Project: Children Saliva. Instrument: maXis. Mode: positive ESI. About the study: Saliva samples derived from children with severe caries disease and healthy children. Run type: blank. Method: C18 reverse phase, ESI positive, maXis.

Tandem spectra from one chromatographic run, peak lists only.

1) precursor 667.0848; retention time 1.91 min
mz,Int.
229.9247,9.6
245.9127,10.2
247.9384,10.8
270.0046,8.7
313.9363,15.5
373.9614,9.4
383.0933,10.0
411.9664,9.4
462.8793,12.5
475.9944,8.4
508.8195,9.4
521.9848,11.0
568.9966,8.2
572.0107,9.9
622.0312,100.0
622.2438,8.7
623.0329,18.0
624.0285,11.1

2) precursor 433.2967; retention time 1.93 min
mz,Int.
119.0851,17.4
164.9844,29.6
180.9778,14.4
184.9905,12.0
196.0002,13.0
197.0181,19.7
202.9750,14.6
229.0046,20.5
233.9765,16.8
246.0245,15.8
264.1068,13.8
279.0851,15.0
316.8704,16.0
350.1974,19.5
353.2251,15.8
389.8063,15.2
409.2860,13.6
433.3006,100.0

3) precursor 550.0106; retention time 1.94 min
mz,Int.
115.9565,55.9
248.9172,17.4
296.1587,19.7
321.9329,16.8
337.1819,22.8
398.7617,16.5
429.9069,25.6
431.9444,15.4
433.8149,16.8
454.9517,16.0
474.9460,27.6
483.9144,21.1
487.1864,21.9
502.5152,28.8
526.9971,33.1
527.4993,24.2
538.4991,100.0
545.9588,22.2

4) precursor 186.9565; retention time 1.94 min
mz,Int.
97.9707,12.4
99.0591,13.3
114.9731,17.9
118.9637,11.9
119.9759,13.5
128.9460,15.5
142.9898,12.0
144.9890,10.8
145.1040,38.6
145.9273,35.0
157.9854,15.7
163.1148,51.7
163.9408,71.9
163.9627,25.5
164.1146,34.0
181.1269,22.8
181.9498,100.0
186.9577,44.8

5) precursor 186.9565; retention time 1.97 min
mz,Int.
75.0267,15.9
114.9705,43.3
118.9396,18.1
128.9615,22.5
129.9462,17.8
135.9468,13.8
136.9521,15.9
141.9590,25.6
142.9771,14.7
144.9648,17.6
145.1055,40.8
145.9279,60.1
158.1177,13.7
163.1171,95.8
163.9414,100.0
181.9501,93.6
182.9852,13.0
186.9552,96.0

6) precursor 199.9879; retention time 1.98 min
mz,Int.
83.0849,14.2
97.9666,9.9
101.0650,10.4
141.9675,7.5
146.9633,26.9
150.9743,10.1
155.9723,7.4
156.9643,8.6
158.0040,74.0
158.9618,100.0
164.9752,9.1
169.9793,8.4
176.0109,11.2
176.9696,38.7
181.1574,6.0
184.1019,8.9
188.1008,11.5
199.9893,20.4

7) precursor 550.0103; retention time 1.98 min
mz,Int.
115.9542,20.9
131.0053,22.4
183.1723,23.9
283.9315,23.0
289.9710,21.5
309.9109,24.8
319.9999,22.4
331.9629,34.9
395.2521,21.8
409.9496,24.8
480.7820,30.2
525.9837,30.7
526.9875,100.0
527.9781,20.9
529.0135,24.2
532.2499,24.5
533.1733,23.0
538.4991,75.2

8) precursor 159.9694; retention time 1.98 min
mz,Int.
97.9685,100.0
98.9729,14.6
102.9483,16.5
114.0917,21.5
117.9361,12.0
124.9977,11.9
128.9380,9.5
131.9753,9.6
133.9887,10.2
135.9444,10.7
136.9294,11.9
141.0794,13.4
141.9555,80.9
142.0651,4.5
142.9909,12.4
143.8716,8.4
146.9588,15.7
159.9683,57.8

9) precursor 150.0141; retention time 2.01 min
mz,Int.
89.0605,24.5
104.0112,17.7
113.9633,11.9
119.0869,18.1
122.0159,22.3
131.9620,27.3
132.0058,72.0
132.0278,5.5
132.9974,19.5
136.9436,18.3
150.0125,100.0

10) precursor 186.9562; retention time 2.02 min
mz,Int.
100.9293,14.8
101.9645,15.8
114.9670,19.2
118.9382,21.0
127.0910,11.2
128.9502,30.5
130.1176,11.8
145.0569,13.3
145.1064,39.9
145.9311,100.0
153.9554,21.6
158.1170,33.4
163.1143,61.4
163.9395,79.3
168.1025,14.3
171.1066,12.4
181.9487,63.3
186.9538,39.6

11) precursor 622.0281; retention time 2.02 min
mz,Int.
210.9204,3.6
226.9426,3.0
247.9354,4.9
287.9449,2.6
289.9468,4.1
364.8893,2.6
377.1661,2.9
393.9753,3.9
413.9729,2.8
426.8876,3.2
475.9999,4.0
477.9926,6.5
494.9461,2.6
498.9876,3.3
540.0073,10.4
558.0141,3.3
563.2060,2.8
622.0320,100.0

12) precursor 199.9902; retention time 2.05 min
mz,Int.
99.0798,17.8
112.9537,21.3
112.9768,25.2
114.9706,68.1
115.9783,15.9
116.9798,25.9
128.9493,16.2
133.9963,30.7
135.9453,43.4
148.9770,26.8
158.0023,100.0
158.9628,89.8
159.9714,26.1
176.0164,20.8
176.9646,30.5
182.9624,26.8
183.0659,17.6
183.1196,20.6

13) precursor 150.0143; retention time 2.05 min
mz,Int.
88.0104,13.8
132.0055,74.2
133.0160,8.9
133.9575,9.8
150.0142,100.0

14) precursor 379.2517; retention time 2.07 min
mz,Int.
173.1206,20.1
193.0191,16.4
193.0519,100.0
209.0455,24.9
210.0455,24.6
211.0484,28.0
264.0128,18.8
295.1288,31.1
296.1489,21.5
311.1497,20.1
321.8139,20.1
334.2217,20.8
340.0895,28.3
353.1679,16.4
356.7829,27.6
362.2389,23.2
374.7702,22.2
379.2532,97.3

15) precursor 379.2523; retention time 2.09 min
mz,Int.
95.0844,19.9
129.0242,11.7
193.0548,21.2
209.0578,17.0
210.0478,12.2
253.9200,17.0
258.0645,12.8
277.1510,14.2
293.1421,27.4
312.1540,13.8
322.8693,11.4
334.8548,11.2
335.1755,11.4
340.0036,11.9
361.3336,14.7
375.1590,16.3
377.2276,12.6
379.2506,100.0

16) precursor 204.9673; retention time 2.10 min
mz,Int.
99.0059,36.8
123.9453,48.1
124.9556,31.8
140.0704,35.6
145.9287,94.6
158.9650,32.2
162.9831,34.7
163.0221,33.5
163.9407,100.0
168.1021,29.3
174.1135,97.5
176.9697,39.3
181.9512,30.5
186.1074,43.1
186.9547,42.3
187.9586,47.7
188.0565,31.4
204.9710,74.9

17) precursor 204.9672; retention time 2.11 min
mz,Int.
76.0768,47.2
128.9513,18.1
130.9601,39.5
145.9276,75.2
162.9291,33.3
162.9984,20.0
163.9390,40.0
169.9751,27.6
176.9864,45.7
181.0102,35.7
181.9501,29.1
181.9920,14.3
186.1050,51.4
186.9610,100.0
188.1257,28.6
193.9834,19.0
204.9646,31.9

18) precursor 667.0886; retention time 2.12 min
mz,Int.
188.9529,8.8
194.0756,8.6
247.9937,6.8
322.9749,10.9
395.1763,6.4
395.9556,8.3
399.9025,6.8
468.1863,6.7
472.4350,4.9
477.9861,6.0
563.0502,8.5
563.3532,7.4
574.5388,5.6
589.8194,9.3
622.0335,100.0
622.1087,7.5
622.2457,6.1
623.0350,36.5

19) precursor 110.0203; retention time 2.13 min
mz,Int.
77.0011,23.2
77.9985,38.0
82.9997,26.7
87.0027,77.9
89.0076,55.8
90.0095,93.0
90.9442,16.7
96.0068,4.6
99.0139,85.2
105.0123,6.7
110.0199,100.0

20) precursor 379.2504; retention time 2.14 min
mz,Int.
166.0489,23.0
181.0014,35.7
193.0565,82.6
194.0482,26.1
209.0533,100.0
211.0650,41.8
230.0271,34.4
250.0749,28.7
271.8223,34.8
274.0960,38.7
293.1429,35.7
294.1400,27.8
295.9604,25.2
299.3537,20.9
311.8784,23.0
313.1476,28.3
334.0526,31.7
361.2416,25.2

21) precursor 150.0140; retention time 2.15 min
mz,Int.
115.0759,14.5
119.0934,15.0
130.9669,14.2
131.0092,11.5
132.0047,100.0
150.0140,91.7

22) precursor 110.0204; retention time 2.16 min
mz,Int.
87.0059,32.7
88.0008,44.6
90.0061,38.5
95.0107,25.9
98.0129,69.4
105.0172,35.6
110.0208,100.0

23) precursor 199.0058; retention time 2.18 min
mz,Int.
114.9710,21.1
115.9414,12.4
117.9330,11.9
128.9485,20.5
135.1470,13.9
139.9259,12.3
145.9443,12.3
148.9762,13.6
158.0044,73.5
158.9384,17.8
158.9612,100.0
158.9910,13.3
170.9403,15.9
174.9777,13.3
174.9963,15.9
176.0136,55.8
176.9704,55.3
177.9551,20.9

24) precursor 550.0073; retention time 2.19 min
mz,Int.
236.9131,18.8
250.9115,20.6
264.8298,30.3
283.2113,18.0
291.9402,19.3
296.9756,22.3
335.2941,22.0
431.9180,29.8
440.4685,24.7
490.0278,29.5
498.3845,25.7
518.7466,27.9
526.9919,100.0
527.4863,24.1
527.9910,22.5
538.4970,56.8
539.0022,27.1
547.4282,17.2

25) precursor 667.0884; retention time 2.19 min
mz,Int.
122.0564,7.4
167.9317,5.7
184.9748,12.3
269.9367,6.7
269.9980,6.1
283.0330,8.0
283.2627,6.5
284.1307,7.2
341.0223,8.5
348.7453,10.2
383.9474,11.1
409.8992,7.1
426.0999,8.3
437.9658,6.3
461.0289,5.8
487.8298,11.8
622.0297,100.0
623.0354,31.0

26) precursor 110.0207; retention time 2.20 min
mz,Int.
81.9363,10.3
83.9978,12.2
87.0023,61.3
88.0232,15.4
89.0073,16.7
96.0162,14.0
98.8568,3.1
99.0129,48.3
99.9563,9.0
110.0210,100.0

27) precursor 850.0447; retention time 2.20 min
mz,Int.
175.9858,5.5
248.9011,7.4
299.9272,5.3
314.7713,6.3
327.9808,6.6
355.1126,5.6
359.9427,5.0
360.9303,7.4
405.9830,6.1
461.9980,5.9
472.9320,6.9
523.9719,8.5
583.9662,5.6
597.9410,6.0
675.9947,10.0
807.9993,100.0
808.9960,27.1
850.0549,35.4

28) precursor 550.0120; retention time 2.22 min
mz,Int.
133.9712,14.6
166.9499,14.4
174.9545,13.3
228.9034,16.2
246.9059,21.7
268.9235,20.8
321.9376,12.1
339.9438,12.3
356.8231,12.5
412.0672,16.5
462.9168,15.2
470.9834,16.0
496.7697,19.6
522.2040,18.5
526.9943,100.0
532.0093,19.2
537.9996,21.5
538.5029,24.8

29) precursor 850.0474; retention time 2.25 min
mz,Int.
247.9331,7.2
248.9227,7.4
427.9593,7.0
431.9543,8.0
451.9521,9.5
463.7788,6.6
471.9443,6.7
514.9377,10.1
515.9577,7.0
563.9709,10.7
566.1102,9.6
649.9086,7.5
668.4362,6.8
675.9724,8.2
807.9295,7.0
807.9966,100.0
809.0228,18.7
850.0550,21.6

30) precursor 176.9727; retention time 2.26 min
mz,Int.
113.9568,9.2
114.9761,23.5
116.9770,38.0
125.0039,24.4
128.9499,29.0
130.9957,4.3
135.9471,10.6
137.0784,15.3
141.0940,8.9
146.9604,11.1
150.0125,13.9
158.0051,100.0
158.1012,7.7
158.9641,21.8
161.1033,11.9
176.9746,9.0

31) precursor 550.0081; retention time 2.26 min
mz,Int.
115.9598,19.2
165.9343,18.7
194.9433,19.7
279.0333,25.2
313.0693,17.0
348.9661,20.4
351.0794,24.5
418.8583,21.1
425.8598,25.2
453.0952,25.2
505.9843,20.1
520.5231,18.9
526.9957,100.0
527.4946,20.4
527.5135,20.6
528.0151,38.4
531.3651,24.3
538.0033,20.4

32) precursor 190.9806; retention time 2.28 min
mz,Int.
90.9032,18.9
92.0153,19.5
103.9585,23.2
105.9614,45.7
106.9892,26.8
121.9657,29.5
131.9591,39.7
144.9826,62.5
149.9525,100.0
162.9684,13.2
167.9639,68.7
172.0393,18.4
172.9673,17.6
172.9964,4.9
173.0529,23.0
186.9303,17.6

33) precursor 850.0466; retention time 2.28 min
mz,Int.
191.9832,14.2
236.9639,7.5
238.1123,12.2
342.9266,14.5
348.9640,7.6
396.1023,8.0
397.9844,10.4
568.0454,7.6
583.9772,13.3
602.8858,8.0
627.9785,8.5
670.4478,11.5
691.9265,15.4
737.0237,8.7
807.9973,100.0
809.0040,37.5
833.1440,9.1
850.0435,60.3

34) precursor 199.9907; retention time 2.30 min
mz,Int.
107.9514,17.7
117.9282,23.5
125.1340,14.6
128.9513,62.6
140.9647,28.4
144.0616,17.4
146.9595,13.0
154.0226,22.5
157.9373,16.9
158.0000,100.0
158.9616,27.1
159.9561,16.6
161.0449,17.1
171.0962,15.9
176.9245,13.5
176.9702,22.5
177.9628,33.0
184.0943,26.6

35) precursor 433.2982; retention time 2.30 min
mz,Int.
164.9745,16.6
166.9853,27.3
177.9532,12.3
179.0019,17.5
181.9829,13.8
194.9975,29.3
198.0015,18.9
198.0227,11.5
198.9923,11.3
212.9832,12.9
227.1074,13.4
229.0005,15.2
248.8586,12.0
290.0998,11.8
304.8405,16.2
367.8719,12.3
427.0920,12.2
433.2939,100.0

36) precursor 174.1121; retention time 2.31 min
mz,Int.
88.0141,36.6
90.9049,39.6
92.9007,34.1
102.0554,43.1
103.0734,22.8
105.9412,32.8
128.9535,74.6
132.0031,68.9
133.9274,24.6
149.9692,32.3
150.0122,36.6
150.0323,23.7
151.9391,46.6
152.9439,29.7
174.1125,100.0

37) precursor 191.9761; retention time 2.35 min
mz,Int.
105.9630,41.9
107.9580,41.9
116.9722,22.0
117.0835,23.4
123.9642,20.4
131.9635,16.2
132.9465,22.6
133.0833,29.5
149.9522,100.0
150.9738,4.1
151.9541,48.2
167.9640,43.5
169.9336,13.5
169.9609,36.9
172.9622,14.3
175.1465,17.1
185.9771,17.9

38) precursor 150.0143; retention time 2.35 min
mz,Int.
87.0439,12.3
109.0201,19.0
121.9667,15.9
131.9620,26.5
132.0034,47.9
133.9556,14.7
136.0047,18.2
150.0149,100.0

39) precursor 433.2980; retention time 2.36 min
mz,Int.
164.9947,11.2
179.0054,25.5
182.9742,17.9
195.9936,15.2
202.8162,15.2
210.9876,13.6
228.9954,14.3
242.9351,13.2
249.1008,14.7
282.1160,20.5
297.0997,16.5
301.0746,16.7
365.0998,15.4
371.1822,13.2
373.3400,11.6
374.8318,14.5
396.3084,18.8
433.2961,100.0

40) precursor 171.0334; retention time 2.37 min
mz,Int.
109.9590,13.4
112.9515,8.6
124.0758,18.1
129.9323,14.2
130.0056,26.9
130.9635,15.3
144.9720,14.4
146.9695,13.4
148.0196,100.0
148.0600,4.1
148.9776,21.7
149.0537,4.5
149.9430,13.0
154.0836,13.0
155.1176,11.6
159.0502,14.8
168.0063,10.5

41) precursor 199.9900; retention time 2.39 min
mz,Int.
100.9869,18.6
106.9932,21.6
114.9714,23.5
116.9766,14.4
117.9345,14.0
128.9532,29.3
130.9634,14.6
138.0960,17.5
140.9608,15.3
158.0011,23.1
158.9605,100.0
159.0052,11.1
159.1372,14.4
176.0053,25.2
176.0229,13.8
176.9719,57.5
177.9745,16.7
199.9869,13.4

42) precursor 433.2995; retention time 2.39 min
mz,Int.
180.0020,14.3
180.9964,17.4
181.9941,20.9
182.9577,13.3
197.0056,17.0
213.0033,14.8
214.9859,13.5
277.0004,13.9
284.8744,14.8
292.1425,19.7
311.1710,15.4
353.2436,18.7
393.8302,23.6
402.1656,15.0
406.1757,15.0
408.2179,13.1
422.8861,19.1
433.2969,100.0

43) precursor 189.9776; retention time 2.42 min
mz,Int.
103.9570,15.4
105.9620,14.0
121.9692,52.7
134.0339,21.6
139.9826,17.0
144.9803,42.1
145.9582,21.4
148.9497,53.7
149.9523,100.0
150.9426,5.2
162.0379,14.4
166.9652,32.5
167.9642,71.3
172.0361,13.2
183.0164,12.4

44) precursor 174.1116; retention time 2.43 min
mz,Int.
95.0474,24.1
106.9945,45.2
113.0559,25.4
131.9307,28.7
131.9501,26.4
132.0037,100.0
150.0161,86.1
150.9940,19.1
151.9411,35.3
152.9951,15.2
156.1003,31.7
158.0033,57.8
174.1125,43.9

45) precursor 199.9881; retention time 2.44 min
mz,Int.
96.9604,7.9
106.9886,8.4
115.0017,9.8
115.9809,9.2
117.9329,15.2
128.9315,7.7
128.9507,15.8
129.0538,8.4
148.9686,8.6
152.9959,9.4
153.9615,7.3
157.9595,7.5
158.0035,100.0
158.9626,56.7
176.0103,23.2
176.9741,13.7
177.0166,7.3
177.9963,9.9

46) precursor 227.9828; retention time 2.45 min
mz,Int.
105.9347,27.5
116.9675,12.6
128.9503,24.1
145.9328,14.9
146.9569,13.0
163.9401,7.7
164.9379,16.4
181.9448,13.2
186.9568,100.0
191.0124,17.1
204.9641,66.5
227.9819,10.7

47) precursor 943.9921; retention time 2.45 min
mz,Int.
109.1003,28.0
322.2403,14.0
343.2408,18.4
355.0981,13.2
478.7706,14.8
492.3975,22.8
505.8667,11.3
603.7244,11.8
646.8764,3.3
691.3799,19.0
756.7777,6.9
761.6323,7.7
768.1331,24.2
808.8011,5.2
858.9224,5.2
923.1844,11.3
943.9805,100.0

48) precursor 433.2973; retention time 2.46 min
mz,Int.
149.1303,25.1
179.9957,23.8
180.9782,25.1
194.9962,26.3
196.9740,32.4
198.9921,47.0
207.0280,33.0
222.0004,23.2
226.1036,39.7
228.9986,50.8
263.0908,32.1
280.0328,26.7
316.0329,23.8
375.1596,23.8
392.8350,28.2
394.4095,29.5
414.2794,27.6
433.3013,100.0

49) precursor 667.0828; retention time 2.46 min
mz,Int.
135.9452,6.2
198.0342,7.1
245.9452,4.6
291.9454,10.1
333.9530,4.6
351.9677,7.7
352.8225,6.6
356.1884,4.6
370.9612,6.0
394.0500,7.2
428.7561,10.0
521.1020,6.2
540.0067,15.5
562.6621,8.0
622.0284,100.0
622.0765,13.5
623.0261,10.8
650.2493,7.1

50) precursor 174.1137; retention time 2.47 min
mz,Int.
102.0543,40.6
106.9883,33.2
116.9742,20.1
128.9546,30.5
129.0868,25.9
131.9436,19.3
132.0012,5.0
150.0173,100.0
151.0111,40.2
151.9386,31.3
155.1084,22.8
158.0040,81.8
160.9754,24.7
174.1097,71.0

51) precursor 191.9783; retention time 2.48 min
mz,Int.
105.9622,21.8
118.9671,5.4
123.9646,38.6
131.9298,16.4
133.9640,22.5
146.9826,22.5
149.9529,100.0
150.9418,35.5
152.9295,29.4
153.9746,25.6
158.9602,22.2
167.9537,25.6
167.9794,35.5
168.0453,22.0
168.9645,22.0
169.9595,24.5
173.0401,25.9
185.9731,18.0

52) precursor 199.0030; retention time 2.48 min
mz,Int.
89.0620,26.9
106.9932,25.1
112.9776,21.1
121.0994,15.4
128.1097,6.9
128.9499,19.3
134.9892,32.6
135.9415,27.8
155.9785,7.3
158.0094,100.0
158.9625,57.4
162.8913,4.2
176.0125,88.5
176.9736,41.7
177.0169,46.8
179.9922,25.7
181.1564,29.6
199.0028,57.1

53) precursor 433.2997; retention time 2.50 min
mz,Int.
160.9927,16.3
164.9913,14.8
179.0053,20.2
182.9892,11.8
198.9832,13.6
211.9892,11.3
269.0836,22.1
272.0418,19.2
275.8539,10.5
298.2440,18.8
347.1821,15.7
349.1988,13.2
351.8135,15.3
381.4053,13.0
388.2715,15.5
393.1858,14.6
399.8656,18.2
433.2978,100.0

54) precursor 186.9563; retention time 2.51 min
mz,Int.
97.0486,11.9
99.0799,9.7
112.0738,9.1
114.9755,15.3
118.9382,9.3
123.9436,9.4
128.9504,25.2
142.9660,16.7
145.1053,21.9
145.9292,52.1
163.1165,84.9
163.9408,45.2
163.9653,10.5
164.1229,11.1
168.1195,10.5
181.1299,19.4
181.9513,100.0
186.9533,50.0

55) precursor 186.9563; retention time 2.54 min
mz,Int.
101.9410,12.7
114.9718,26.3
118.9403,12.7
118.9928,13.7
127.0960,13.4
130.9673,12.4
143.9675,14.3
145.1048,22.4
145.9278,68.0
153.9586,16.3
161.0066,13.1
163.1164,100.0
163.9384,75.4
165.1246,17.0
170.0810,13.7
170.1235,14.0
181.9523,81.3
182.9575,14.0

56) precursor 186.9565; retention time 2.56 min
mz,Int.
96.9672,14.4
105.9362,13.1
114.9698,23.0
118.9421,10.8
128.9509,31.7
141.9577,16.7
144.9178,8.4
145.1026,9.9
145.9274,19.3
153.9545,11.3
163.1146,100.0
163.9432,50.2
164.1190,14.4
169.1057,10.2
181.1231,13.3
181.9514,32.1
182.1271,21.5
186.9558,60.4

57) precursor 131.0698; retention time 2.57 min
mz,Int.
113.0542,80.0
113.0766,77.2
113.9646,100.0
114.0523,52.4
122.0248,60.0

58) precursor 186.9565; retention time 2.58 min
mz,Int.
105.9363,17.1
113.9538,17.5
114.9690,26.2
124.9713,21.9
128.9469,18.1
142.9909,17.9
145.0165,27.2
145.9294,100.0
146.1066,18.6
146.9618,23.1
158.0877,23.5
160.9550,18.6
163.1192,27.4
163.9402,68.7
163.9823,22.1
181.1237,19.4
181.9525,87.4
186.9587,19.8

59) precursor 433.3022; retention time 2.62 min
mz,Int.
165.9835,12.1
178.9961,15.3
180.0345,16.1
197.0202,18.9
210.9905,25.9
213.0038,11.9
229.9550,13.3
230.9944,13.1
238.0543,12.7
267.0834,12.5
268.9114,14.9
270.1751,14.1
283.8452,15.5
304.8184,16.5
364.9028,12.1
389.1295,15.1
417.8372,11.9
433.2984,100.0

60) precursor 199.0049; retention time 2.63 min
mz,Int.
106.9924,43.8
114.9713,25.2
128.9551,19.6
130.9671,48.1
135.9495,36.1
145.9546,18.3
158.0071,80.7
158.9691,100.0
172.0016,36.4
174.9761,49.6
176.0177,23.2
176.9704,11.5
177.9819,17.3
181.1199,15.3

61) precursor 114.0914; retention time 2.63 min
mz,Int.
86.0607,2.1
114.0920,100.0

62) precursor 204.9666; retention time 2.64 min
mz,Int.
100.9564,19.4
121.9186,15.9
123.0086,33.3
130.9707,26.4
139.9914,30.1
145.9301,20.0
156.1165,6.7
162.9560,19.7
163.9300,35.9
174.1151,100.0
177.0052,25.8
182.9482,14.8
186.1195,34.5
186.9519,38.0
187.0376,20.3
192.0165,15.4
194.9843,28.4
204.9681,56.5

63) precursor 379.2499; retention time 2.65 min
mz,Int.
182.9726,48.3
193.0554,24.3
208.8433,34.2
209.0446,100.0
210.0268,21.4
210.0458,29.9
211.0474,28.6
277.1496,52.5
293.1290,26.9
318.1718,27.3
323.1371,36.3
328.8302,20.5
331.2095,19.7
334.8506,18.8
345.0979,29.9
355.1993,32.0
356.0670,21.4
356.9858,24.3

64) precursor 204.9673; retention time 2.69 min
mz,Int.
114.9997,100.0
129.0577,17.8
142.9657,64.4
156.0999,51.2
158.9433,56.6
163.0108,65.9
163.9391,96.9
170.1185,69.7
181.9506,25.6
182.9946,40.3
186.1084,38.8
186.9344,97.7
186.9527,38.0
204.9653,17.8

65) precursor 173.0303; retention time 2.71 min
mz,Int.
88.0158,23.5
90.9015,24.6
112.9565,15.4
113.9630,15.2
114.9700,16.1
128.1040,22.5
129.0843,24.6
131.9239,16.6
136.9564,18.7
148.9802,23.7
149.9382,40.3
149.9594,22.8
150.0129,100.0
150.0510,16.3
152.0083,15.6
155.1427,21.6
156.1088,20.6
167.9486,20.1

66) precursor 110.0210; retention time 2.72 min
mz,Int.
87.0029,14.6
87.1209,6.7
88.0801,4.4
90.0111,52.3
96.0027,14.2
97.0544,8.8
97.9971,6.9
98.0146,18.4
99.0151,23.4
100.0159,9.4
105.9172,8.0
110.0197,100.0

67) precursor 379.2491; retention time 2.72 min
mz,Int.
151.0967,19.3
171.0152,21.6
194.0577,16.0
209.0564,16.8
212.2489,17.4
213.0745,14.7
220.0166,19.7
227.0219,14.7
227.9543,23.0
234.0040,20.1
282.9142,17.6
293.1440,17.0
295.1487,16.2
334.1677,18.0
350.0140,16.6
361.2522,15.8
377.2738,17.2
379.2541,100.0

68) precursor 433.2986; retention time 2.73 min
mz,Int.
164.9832,23.9
172.8558,16.1
179.0011,21.0
184.9970,14.0
197.0067,26.1
198.9850,19.5
213.9997,15.0
228.9982,15.7
229.9986,15.7
230.8876,13.1
239.0086,15.0
266.0734,12.5
267.0848,12.5
283.0832,22.2
342.7559,13.5
352.1900,12.3
372.0984,13.6
433.2947,100.0

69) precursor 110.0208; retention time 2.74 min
mz,Int.
82.9992,13.4
87.0047,41.5
89.0071,13.1
96.0098,14.4
99.0119,30.6
100.0894,6.6
110.0199,100.0

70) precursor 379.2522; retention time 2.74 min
mz,Int.
130.0688,10.6
193.0564,22.4
199.9881,16.3
209.0461,77.6
210.0563,12.0
212.1410,10.7
225.2515,10.4
241.0649,12.0
251.0956,10.1
264.9377,11.8
267.1950,8.5
293.1433,26.6
355.1978,11.8
359.2614,14.6
359.2882,12.6
361.2483,14.4
361.3302,13.7
379.2476,100.0

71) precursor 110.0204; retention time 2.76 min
mz,Int.
86.0077,11.0
90.0094,14.6
98.0154,19.8
99.0136,71.7
102.0080,3.2
110.0205,100.0

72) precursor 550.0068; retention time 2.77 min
mz,Int.
115.9640,100.0
208.2019,25.9
247.9285,18.6
305.9012,14.0
424.4913,17.2
471.4987,26.1
473.0456,18.1
473.9110,15.1
478.3056,20.5
508.9808,27.0
509.3516,18.3
518.9963,19.4
527.0069,78.2
527.4932,38.0
527.9780,21.6
538.5001,52.5
539.5131,34.2
548.3205,22.9

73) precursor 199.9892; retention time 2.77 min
mz,Int.
106.9914,44.7
116.9770,31.6
128.9512,54.2
141.9321,31.6
148.9627,34.2
158.0030,100.0
158.9609,74.3
163.1449,27.4
171.9897,36.3
176.0131,89.5
176.9689,40.5
180.0105,27.9
180.9646,45.3
182.9159,36.9
182.9630,40.0
183.1388,27.9
198.0121,29.5
199.9876,50.0

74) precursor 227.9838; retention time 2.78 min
mz,Int.
114.0984,14.4
128.9550,14.7
141.9637,10.0
145.9246,20.9
163.9491,8.6
165.9395,10.0
181.9494,19.0
186.9568,100.0
187.9641,7.2
204.9685,34.4
205.9634,7.7
210.1939,10.6
212.1731,11.5
